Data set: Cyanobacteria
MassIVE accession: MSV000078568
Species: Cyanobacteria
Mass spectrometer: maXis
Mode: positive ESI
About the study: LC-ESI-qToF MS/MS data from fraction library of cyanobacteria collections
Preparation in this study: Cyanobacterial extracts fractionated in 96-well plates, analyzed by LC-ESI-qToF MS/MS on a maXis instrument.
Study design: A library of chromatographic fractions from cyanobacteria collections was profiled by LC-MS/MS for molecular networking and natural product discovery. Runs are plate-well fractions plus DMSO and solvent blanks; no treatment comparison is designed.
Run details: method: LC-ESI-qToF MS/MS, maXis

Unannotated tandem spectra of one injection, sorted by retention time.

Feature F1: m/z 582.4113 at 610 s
mass,INTENSITY
95.0814,65
146.1269,71
161.0567,64
163.1064,75
179.0669,81
195.1156,70
226.9481,100
234.1655,62
235.1227,64
243.9344,62
273.1975,68
291.1608,71
311.1617,70
362.9360,76
379.9184,70
413.2821,65
443.8639,60
446.8719,60
447.3549,91
455.2312,68
492.5380,65
506.9701,73
517.2156,95
553.3822,68
579.3657,95
580.3740,59
580.4140,67
580.6163,65

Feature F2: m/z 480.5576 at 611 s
mass,INTENSITY
121.0655,10
126.9872,10
144.0917,13
155.1415,12
189.0151,8
195.1130,8
215.0224,10
242.2829,19
254.2840,9
313.1804,9
332.1791,10
343.1349,11
358.3482,11
372.0889,9
398.0077,8
413.2671,100
414.2693,33
415.2673,14
416.9724,8
429.4385,8
457.9362,8
477.3055,8
478.5578,9

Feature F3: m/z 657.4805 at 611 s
mass,INTENSITY
158.9624,39
175.0736,27
185.1011,29
189.0863,29
189.1629,27
191.1058,27
229.1143,46
243.1348,29
261.1474,33
327.1952,46
341.1985,49
343.1792,29
359.2139,33
375.2935,27
431.3132,43
457.3282,49
472.3445,27
539.4095,33
592.8098,49
607.4251,31
622.8918,28
623.4632,64
624.4653,29
625.4390,100
626.4476,41
627.4407,39
655.4399,83
655.4907,35

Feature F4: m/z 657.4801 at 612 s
mass,INTENSITY
229.0351,3
235.1304,4
261.1446,7
321.2489,3
330.2376,3
341.2141,4
343.1834,3
359.2188,9
382.8451,3
455.3499,5
456.8351,3
457.3288,10
457.3740,3
458.3237,4
459.3269,3
505.8596,3
523.1346,3
525.3906,4
529.3160,3
541.4542,3
547.4724,3
553.4115,3
623.4639,6
624.4623,4
625.4442,6
626.4401,3
655.4567,4
657.4706,100

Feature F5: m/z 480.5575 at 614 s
mass,INTENSITY
160.0806,33
188.1020,34
195.1182,33
214.0076,31
228.2704,34
252.8922,37
270.3203,35
289.1774,29
307.1828,37
330.1901,31
413.2624,100
414.2602,28
415.2625,39
442.0080,30
443.4736,33
447.0810,37
461.4085,29
464.5151,23
465.5258,41
477.3264,36

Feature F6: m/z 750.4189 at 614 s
mass,INTENSITY
226.9448,6
229.0890,4
233.1826,4
254.8772,4
273.1676,5
277.2184,4
301.2080,4
337.0895,3
379.9142,4
393.2923,4
402.3025,3
461.2589,4
475.9751,4
551.3527,4
557.2752,5
653.3252,5
693.3386,5
695.3455,5
696.3677,4
709.3809,100
710.3839,58
711.3802,57
712.2132,4
712.3770,8
713.3746,5
746.8486,7
746.9187,4
747.8459,9

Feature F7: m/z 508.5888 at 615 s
mass,INTENSITY
122.0969,19
158.9673,15
177.0805,19
181.0860,16
199.1506,17
205.0864,18
241.2688,15
242.9658,19
251.0603,18
268.3086,24
313.9309,19
317.2081,17
318.2404,15
333.2462,19
341.2536,15
344.2380,17
356.8766,16
361.8111,23
379.2207,17
413.2703,100
414.2701,21
472.3616,19
475.2944,15
487.3711,15
492.5692,20
506.3362,22
506.5593,38
506.7957,15

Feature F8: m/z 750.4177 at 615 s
mass,INTENSITY
134.0623,3
139.1258,3
144.9410,3
149.1035,3
173.1330,4
258.1511,3
303.2856,3
313.2838,3
329.2025,3
362.9249,5
381.2775,3
388.8533,3
413.2657,6
449.1460,3
463.1893,3
542.2233,3
545.3372,3
549.3926,3
656.3137,3
693.3441,3
695.3534,4
709.3792,100
710.3816,35
711.3801,33
711.5150,3
712.3779,26
713.3806,5
747.8491,5

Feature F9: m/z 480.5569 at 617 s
mass,INTENSITY
105.0709,2
109.0990,2
155.1021,3
178.1338,3
191.1116,2
212.2447,2
215.0548,3
220.9225,3
226.2521,3
227.1870,2
256.2997,3
264.2885,3
297.2444,2
335.3500,3
343.2498,3
371.1610,3
394.2809,2
397.0758,2
412.9231,2
413.2652,19
414.2658,8
417.2819,2
428.2646,3
445.2664,3
463.3401,2
472.0208,3
478.3111,2
480.5516,100

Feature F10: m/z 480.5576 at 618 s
mass,INTENSITY
136.8699,9
149.0965,10
181.0864,9
190.1362,10
240.2750,9
243.2890,10
256.3017,12
257.2507,10
258.2732,10
263.1252,9
270.3243,11
277.9191,15
285.8075,9
344.7707,11
371.1650,9
411.2063,9
413.0527,9
413.2654,100
414.2709,31
415.2698,9
419.3172,9
433.2171,9
437.3484,9
443.3831,10
477.2510,10
477.2874,10
478.3910,14
478.5072,10

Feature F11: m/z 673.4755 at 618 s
mass,INTENSITY
157.0689,23
158.9662,30
159.0802,20
161.0568,20
166.1327,18
175.0741,20
203.1449,21
217.1232,28
226.9482,23
227.1031,20
231.1125,22
245.1146,18
252.8741,19
259.1301,32
265.9737,19
279.9366,23
317.1450,19
336.9380,20
341.1662,20
345.2290,18
441.3337,100
442.3312,58
448.7801,22
475.3345,29
542.4022,21
639.4348,21
670.4505,26
671.4457,76

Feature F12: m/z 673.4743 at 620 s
mass,INTENSITY
161.0592,60
162.1020,23
187.1514,32
205.0755,23
219.0630,25
221.1119,23
226.9506,57
243.1349,35
259.1364,28
303.2241,23
344.1466,23
351.2567,23
372.2856,23
413.2767,25
440.3462,24
441.3335,100
442.3314,41
456.2226,24
457.3446,52
461.2737,25
494.5735,23
540.1968,25
541.3879,34
640.4442,27
657.4376,24
670.5709,28
671.3926,44
671.4465,89

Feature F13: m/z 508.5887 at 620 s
mass,INTENSITY
117.9309,4
122.0917,5
226.9480,10
227.9948,6
229.1568,5
256.3004,4
264.0236,5
294.9434,4
371.1595,4
372.1666,4
413.2589,7
439.1526,11
489.3647,4
489.8095,6
505.3180,8
506.5681,10
508.5825,100

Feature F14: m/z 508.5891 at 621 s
mass,INTENSITY
105.0668,3
121.1095,4
144.0919,3
217.1963,5
226.9498,5
229.1590,4
242.2841,3
242.9258,3
243.9443,3
306.8908,3
306.9187,4
329.2696,3
342.1849,4
405.7920,3
413.2682,29
429.2988,3
430.7019,3
434.1161,3
439.1646,3
446.4597,3
465.5273,4
477.7714,3
487.3806,3
488.3873,3
492.4463,4
493.2415,3
506.5609,11
508.5822,100

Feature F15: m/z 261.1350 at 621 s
mass,INTENSITY
235.8989,100
259.1212,87
259.1501,94
259.2824,56

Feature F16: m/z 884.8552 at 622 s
mass,INTENSITY
158.9561,7
165.0109,7
167.0650,7
181.0461,7
181.0996,8
226.0874,7
227.9495,8
243.9505,7
249.1659,8
297.1757,7
302.2230,7
307.1593,8
337.1454,7
353.2209,8
362.9354,14
380.8973,7
411.2827,8
414.2707,8
415.2759,8
429.2823,8
466.5540,9
494.4976,7
494.5672,100
495.5710,73
496.5654,17
497.5648,8
566.8879,7
634.8752,7

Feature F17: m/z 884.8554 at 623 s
mass,INTENSITY
158.9613,10
187.1075,6
189.1274,8
226.9495,29
229.1167,6
242.9784,7
243.1397,7
267.9341,8
299.1136,8
328.1942,7
336.9223,6
352.9066,9
393.2973,6
411.9891,6
434.8916,7
494.3956,9
494.5646,100
494.7231,6
495.2905,6
495.5640,66
497.5291,7
498.3541,11
676.8768,12
714.8079,6
799.4847,7
838.5183,7
839.3829,7
842.3954,7

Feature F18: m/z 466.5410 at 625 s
mass,INTENSITY
141.0265,66
158.9674,85
184.8878,59
201.1666,80
214.2499,66
226.9497,69
240.2715,61
242.2784,56
270.3141,75
311.1375,62
324.1470,92
421.2994,66
447.3891,70
462.3376,57
463.2967,100
463.4123,62
463.7758,61
464.1881,77
464.2867,61
464.3210,59
464.7070,64

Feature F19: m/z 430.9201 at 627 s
mass,INTENSITY
130.1579,4
131.0859,5
158.9619,8
159.1081,4
161.0115,4
179.1099,5
206.9691,4
226.9513,100
227.9536,10
228.9499,4
229.0806,5
250.8809,4
264.8290,4
275.0399,4
294.9738,6
295.9453,4
297.2683,4
298.9623,4
310.2047,5
319.2677,4
319.3104,6
362.9340,5
365.0478,4
416.2457,4
428.2264,5
428.3105,8
429.2416,11
429.3124,14

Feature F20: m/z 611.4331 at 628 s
mass,INTENSITY
107.0879,38
152.0440,38
160.0862,40
209.1596,43
214.1510,40
223.1228,43
226.9499,55
264.2013,43
272.1956,41
273.2114,45
291.2126,42
295.2440,37
303.1996,40
319.2181,41
327.1606,46
329.1795,38
360.3105,41
374.7161,42
386.2138,41
406.9637,40
473.2497,41
497.3626,52
498.3689,37
576.8825,48
601.9590,50
609.0917,41
609.2920,40
609.4177,100

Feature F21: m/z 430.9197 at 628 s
mass,INTENSITY
93.0703,9
135.0506,7
148.9507,6
158.9633,16
184.8957,7
189.0893,7
196.0402,7
226.9519,100
227.9616,6
252.8748,7
261.1339,6
267.9767,7
295.8875,6
311.2961,4
343.8770,6
388.2228,6
388.8387,5
413.2651,7
428.2976,6
429.2125,5
429.2935,19
429.3238,6
429.3609,6

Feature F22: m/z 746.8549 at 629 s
mass,INTENSITY
226.9531,3
362.9177,3
653.3133,3
693.3500,7
694.3541,2
709.3796,100
709.5687,2
710.3826,30
711.3809,17
711.4913,2
744.8367,3

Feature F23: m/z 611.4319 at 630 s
mass,INTENSITY
109.1012,3
184.8849,2
200.9556,2
204.1076,2
221.1060,3
268.8474,2
271.0782,2
272.6986,3
284.2418,3
319.2218,2
327.3335,3
340.3176,3
355.0752,2
360.7604,3
389.2903,3
404.9331,2
415.3169,4
430.7602,3
447.9079,2
456.8306,2
478.3419,3
576.3958,3
578.3559,3
608.6643,3
609.3795,4
609.4517,5
609.7462,3
611.4238,100

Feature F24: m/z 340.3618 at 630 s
mass,INTENSITY
139.1447,7
175.8437,8
264.1270,7
302.1645,7
321.3160,5
326.1788,7
338.3460,16
340.3575,100

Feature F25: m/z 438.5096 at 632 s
mass,INTENSITY
135.0017,69
149.0244,86
150.0235,69
175.0340,76
187.8867,64
195.2103,66
242.2916,74
273.0727,71
289.0019,100
301.1233,69
333.1554,71
340.3645,60
348.1816,60
358.2539,64
362.3488,72
371.1676,78
372.1770,91
394.2130,67
395.0235,72

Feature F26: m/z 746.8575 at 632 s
mass,INTENSITY
653.3186,3
693.3417,6
709.3799,100
710.3823,33
711.3798,11
744.8228,3

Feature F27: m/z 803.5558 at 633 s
mass,INTENSITY
137.0627,3
179.0667,3
207.0945,3
211.8702,3
226.9507,15
243.2912,3
245.1355,3
252.8732,3
301.1410,13
302.1471,4
306.8899,3
374.8920,3
378.9605,3
404.9253,3
410.4626,3
413.2657,100
413.8573,3
414.2671,24
415.2661,6
430.9111,7
498.9021,4
513.2039,3
513.2783,3
533.8763,3
671.4684,3
709.3687,4
799.5594,3
801.4141,3

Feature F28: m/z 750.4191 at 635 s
mass,INTENSITY
693.3495,3
709.3827,100
710.3867,46
711.3824,49
712.3845,18
713.3853,4

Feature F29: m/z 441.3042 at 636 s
mass,INTENSITY
200.9556,5
214.0931,5
239.2861,5
242.2793,5
296.9259,4
296.9670,4
303.8415,7
306.8928,8
327.2871,5
341.1409,4
346.7843,6
371.1555,6
372.1515,5
438.2151,4
438.2943,6
438.5031,100
439.2338,4
439.3160,4
439.5065,49

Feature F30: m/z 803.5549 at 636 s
mass,INTENSITY
138.0694,5
158.9615,9
165.0087,5
189.0136,10
189.0859,6
226.9501,16
257.0053,6
264.9235,6
301.1418,21
302.1509,5
383.2204,6
385.2490,6
413.2683,100
414.2725,38
415.2714,9
430.9087,8
438.5318,6
441.3091,8
459.2546,6
498.8974,7
508.4296,7
529.3408,6
534.8358,6
710.3821,6
721.5350,8
768.4894,7
800.7646,6
801.5546,9

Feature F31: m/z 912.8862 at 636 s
mass,INTENSITY
149.0578,9
197.0533,10
203.1763,8
226.9509,21
252.8523,7
289.1450,7
299.1935,7
359.1749,7
362.9175,8
374.2738,7
376.2669,9
413.2676,7
425.2682,9
429.2926,21
433.2466,7
494.5679,63
495.5692,22
496.5695,9
510.0958,8
522.5967,100
523.5993,41
524.6035,8
601.1967,8
604.7544,9
644.4297,14
656.2956,7
663.3348,9
705.4917,8

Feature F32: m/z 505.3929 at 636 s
mass,INTENSITY
139.0369,59
157.1040,58
165.0905,74
184.8875,55
184.9149,49
186.9230,58
197.1203,66
216.9212,50
237.1114,68
242.2505,62
270.3083,59
281.0636,61
311.1911,61
322.8557,55
437.1345,36
437.2366,100
441.2719,66
441.3012,100
445.2882,49
469.2455,50
474.9534,62
501.4043,50
503.2769,66
503.3714,47
503.5858,59

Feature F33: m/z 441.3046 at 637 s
mass,INTENSITY
188.9167,5
208.2163,6
214.2585,6
226.9513,4
256.0929,6
260.8827,6
284.8119,6
308.8809,5
315.1487,5
321.1620,5
343.2898,6
360.0267,4
371.1611,5
373.1915,5
406.7141,6
421.4260,4
432.7608,6
438.2516,10
438.5035,100
439.3059,5
439.5082,57
439.7607,5

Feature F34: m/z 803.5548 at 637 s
mass,INTENSITY
115.1143,10
158.9632,14
173.1514,9
207.0720,10
209.0873,8
226.9505,31
242.9255,9
259.1241,9
301.1435,27
321.8685,11
350.1937,9
362.9338,12
413.2646,100
414.2688,30
415.2646,19
430.9134,11
438.5054,9
441.2993,10
455.3081,11
457.3445,9
486.4096,8
494.6033,12
495.5642,9
605.8003,9
634.8845,9
710.3809,11
723.3729,10
800.4807,10

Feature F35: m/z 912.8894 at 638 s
mass,INTENSITY
210.1361,8
218.9271,11
226.9534,19
227.9492,8
258.1128,9
260.1343,8
291.1883,10
301.1476,8
343.2640,9
373.2646,9
429.2915,8
430.9017,15
439.1391,9
459.3257,9
492.2824,10
493.5343,8
494.1652,8
494.5632,100
495.5718,23
522.5997,55
523.6011,23
551.3071,13
615.7847,8
620.2869,8
729.7834,8
787.8506,10
909.6379,8
910.6421,19

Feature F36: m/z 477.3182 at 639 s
mass,INTENSITY
110.0320,55
158.9622,52
174.9339,54
177.1255,46
219.9055,51
230.1538,61
231.2298,45
244.0930,44
259.0790,45
270.9692,56
275.7131,44
294.9629,45
310.9757,49
319.2173,51
320.2315,51
337.1503,72
348.7982,51
413.2617,45
430.3005,57
454.2933,60
458.3230,49
458.4774,40
474.3618,48
474.8146,54
475.3246,100
475.3853,44
475.4243,54
475.7845,45

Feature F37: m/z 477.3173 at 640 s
mass,INTENSITY
137.0557,49
171.0051,45
198.0117,46
198.1265,51
203.1101,47
205.1061,42
226.9584,39
227.9579,43
242.2866,41
252.8701,39
256.2999,44
270.3103,41
306.1443,40
308.8874,42
311.2388,45
337.1554,49
338.1501,56
343.1307,41
345.6717,45
399.2468,41
413.2630,100
441.2971,44
445.2987,53
474.3148,48
474.4720,52
474.8210,58
475.3172,48
475.3578,57

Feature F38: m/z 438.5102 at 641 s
mass,INTENSITY
71.9621,53
113.1181,50
149.0234,49
182.9791,53
186.2212,55
214.2493,100
242.2841,97
243.2961,72
269.0363,59
280.1727,62
292.1571,62
315.1519,47
327.2935,64
335.9440,46
369.1314,49
371.1603,64
373.1763,47
374.1458,54
407.2363,68
436.1251,68

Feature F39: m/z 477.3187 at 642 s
mass,INTENSITY
110.0948,37
197.0025,25
199.0244,39
205.1350,41
242.2757,25
250.0714,25
256.2109,26
256.9728,33
257.2951,34
281.2531,30
337.1502,46
341.2025,32
390.8383,36
401.9523,29
413.2662,52
435.3234,30
467.0268,26
468.2792,32
474.8101,24
475.3304,47
475.4102,25
475.4995,25
477.3131,100

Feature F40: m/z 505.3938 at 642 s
mass,INTENSITY
143.0474,47
161.0923,45
168.9920,49
180.7783,49
184.8907,43
187.0912,45
209.1507,50
225.1038,41
256.2940,48
284.3320,41
324.3227,60
332.9741,50
360.8733,41
365.0971,51
370.3330,43
371.1624,100
385.3613,46
437.2272,41
438.2348,49
439.1644,44
439.2394,41
442.3062,48
459.3686,45
502.3437,46
503.2699,45
503.3236,42
503.3909,44
505.3892,40

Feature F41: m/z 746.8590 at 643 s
mass,INTENSITY
693.3503,4
694.3620,2
709.3837,100
710.3852,28
711.3829,11

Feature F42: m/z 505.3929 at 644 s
mass,INTENSITY
177.0813,17
184.8555,23
184.8892,28
264.8686,18
270.3193,21
298.8565,19
301.1764,19
320.1867,25
320.8677,20
322.8702,25
333.1350,31
370.3342,17
371.1697,32
375.2025,17
388.8474,84
389.8487,18
400.1481,18
414.7887,19
421.1743,18
421.2396,25
437.2369,18
441.3015,28
457.4824,19
465.3696,21
473.2550,18
503.2774,19
503.3226,37
505.3878,100

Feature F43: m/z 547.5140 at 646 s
mass,INTENSITY
107.9668,3
142.0588,4
158.9674,8
196.9130,4
214.1478,3
226.2487,5
226.9467,3
234.1352,4
239.1252,3
240.2591,3
252.8705,3
278.2438,3
298.3429,4
352.7980,3
413.2695,9
465.9132,4
469.3691,4
477.3087,3
481.2548,7
483.3026,3
487.2966,3
506.3221,5
544.5290,3
544.8216,4
545.3641,10
545.4196,9
545.4911,8
547.5064,100

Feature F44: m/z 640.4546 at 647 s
mass,INTENSITY
117.0978,60
149.1350,57
158.9623,93
207.1005,51
226.9540,60
227.9535,73
233.1647,49
244.1770,62
253.2566,62
259.1301,54
269.2319,53
300.9921,54
301.7245,76
311.2988,51
314.9013,49
346.1903,61
355.2205,59
356.0837,51
412.4614,52
430.9134,72
504.9425,59
620.3906,50
623.5920,57
628.4070,66
636.9568,57
637.4626,100
638.1729,63
638.9539,89

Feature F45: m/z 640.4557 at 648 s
mass,INTENSITY
158.9701,37
222.1429,34
226.9501,94
235.1294,35
247.1314,34
253.1589,35
272.2057,38
301.2125,70
306.8874,44
311.3014,41
340.2000,39
384.2607,36
396.3069,39
430.9167,59
441.2232,42
457.2728,39
505.3148,35
558.7015,36
569.3058,57
609.4510,44
610.4684,47
637.3198,66
637.3651,40
637.4716,44
637.9638,95
638.2697,36
638.4699,100
638.6641,45

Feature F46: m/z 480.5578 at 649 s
mass,INTENSITY
161.0167,5
228.2682,4
235.1294,4
242.2749,4
242.9383,5
254.2811,4
265.9606,4
298.9143,5
336.6743,5
345.1512,5
365.4398,5
371.1917,5
395.4159,6
412.1211,4
413.2718,6
414.2619,5
417.8960,4
435.3735,4
441.2986,12
442.2904,8
447.0656,4
464.3817,4
473.2583,4
477.3163,11
478.3140,11
478.5312,5
480.5507,100

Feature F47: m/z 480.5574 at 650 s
mass,INTENSITY
152.1197,17
158.9698,25
167.0904,17
168.0771,16
181.0993,16
184.1059,19
189.0204,16
196.9910,14
216.9262,17
235.1264,17
256.2997,20
269.1045,15
270.3203,23
273.0298,18
274.1490,14
301.1854,17
337.1490,14
413.2658,25
441.3009,53
442.2892,32
444.0946,17
448.9307,20
450.2515,19
461.9393,17
477.1530,15
477.3109,78
478.3094,100
478.7678,15

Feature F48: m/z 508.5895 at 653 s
mass,INTENSITY
116.0900,28
140.1392,26
158.9646,35
180.9575,29
190.9077,33
207.1035,30
226.9565,56
255.1923,25
256.2921,28
270.3095,30
276.9903,29
278.1973,26
308.8913,41
313.2860,26
329.2367,26
334.2351,25
347.3689,24
362.9249,25
404.8699,26
433.7507,34
437.3551,26
441.2963,37
457.4611,28
478.5628,28
487.3141,34
494.5633,26
505.4615,27
506.5721,100

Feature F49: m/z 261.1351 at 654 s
mass,INTENSITY
68.9471,6
109.1073,5
147.0139,6
186.0991,4
188.9908,5
190.9933,6
201.0935,5
243.0437,5
244.9836,5
258.2251,6
258.2698,5
258.3018,7
259.0220,5
259.0828,4
259.1146,6
259.1516,3
259.2794,3
261.1311,100

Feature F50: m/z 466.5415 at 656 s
mass,INTENSITY
106.9496,49
149.0221,46
158.9622,39
168.9684,34
184.8789,39
226.9543,33
243.2914,48
361.2016,51
385.2356,35
422.3533,38
427.2797,39
461.9434,44
463.2809,31
463.3902,41
463.7930,39
464.3086,67
464.3652,31
464.5131,100
464.7964,46

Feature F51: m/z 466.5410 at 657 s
mass,INTENSITY
125.1305,32
158.1480,49
161.0796,42
175.0157,41
187.0394,54
197.0611,35
226.9534,100
242.2859,33
247.9327,37
265.9668,33
329.2115,56
410.4554,32
419.0924,35
445.3583,36
461.4780,39
463.2767,35
463.7874,47
464.1495,32
464.3125,32
464.5225,59
464.7800,43
